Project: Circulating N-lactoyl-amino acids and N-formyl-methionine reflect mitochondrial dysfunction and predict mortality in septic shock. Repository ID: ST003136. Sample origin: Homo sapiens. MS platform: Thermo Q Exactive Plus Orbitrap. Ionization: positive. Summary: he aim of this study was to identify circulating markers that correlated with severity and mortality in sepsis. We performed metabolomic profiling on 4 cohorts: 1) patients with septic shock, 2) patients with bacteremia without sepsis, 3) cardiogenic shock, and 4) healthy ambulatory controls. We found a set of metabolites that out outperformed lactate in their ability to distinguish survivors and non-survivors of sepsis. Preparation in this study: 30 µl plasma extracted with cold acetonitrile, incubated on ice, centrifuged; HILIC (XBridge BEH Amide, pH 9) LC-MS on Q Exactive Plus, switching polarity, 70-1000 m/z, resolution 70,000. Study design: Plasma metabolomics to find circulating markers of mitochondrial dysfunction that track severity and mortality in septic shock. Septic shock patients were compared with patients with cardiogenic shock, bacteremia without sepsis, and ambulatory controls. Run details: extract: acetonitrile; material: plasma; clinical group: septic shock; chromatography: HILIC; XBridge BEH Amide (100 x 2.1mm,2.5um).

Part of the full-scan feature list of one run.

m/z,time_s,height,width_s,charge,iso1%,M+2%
416.228,136,1.4e5,22,-,-,-
317.138,136,1.3e5,19,-,-,-
297.181,136,1.2e5,22,-,-,-
297.102,136,1.1e5,12,-,-,-
473.251,136,1.1e5,20,-,-,-
400.142,136,1.1e5,25,-,-,-
133.086,136,1.0e5,9,-,-,-
504.309,136,1.0e5,20,-,-,-
574.317,136,1.0e5,14,-,-,-
462.202,136,9.2e4,22,-,-,-
507.126,136,8.3e4,19,-,-,-
240.159,136,8.1e4,16,-,-,-
483.328,136,8.1e4,25,-,-,-
566.322,136,7.3e4,9,-,-,-
173.078,137,2.7e5,14,-,-,-
115.050,137,1.8e5,9,-,-,-
195.069,137,1.4e5,27,-,-,-
360.090,137,1.2e5,18,-,-,-
469.218,137,1.0e5,7,-,-,-
414.321,137,8.4e4,25,-,-,-
615.245,137,7.8e4,18,-,-,-
367.137,137,7.8e4,20,-,-,-
485.215,138,2.5e5,20,-,-,-
110.035,138,2.4e5,12,-,-,-
597.287,138,1.5e5,38,-,-,-
409.126,139,1.3e6,17,1,21,6
333.052,139,1.3e6,15,1,15,-
269.059,139,1.2e6,19,1,12,-
177.066,139,1.2e6,13,1,10,-
328.248,139,1.0e6,28,1,21,-
478.293,139,9.6e5,26,-,-,-
526.293,139,8.0e5,25,-,-,-
311.070,139,7.9e5,19,1,13,-
224.067,139,7.9e5,12,-,-,-
493.168,139,7.6e5,20,1,24,-
480.309,139,6.7e5,25,-,-,-
305.186,139,4.8e5,18,1,18,-
542.322,139,4.3e5,21,1,27,-
195.138,139,4.2e5,20,-,-,-
482.325,139,3.8e5,22,-,-,-
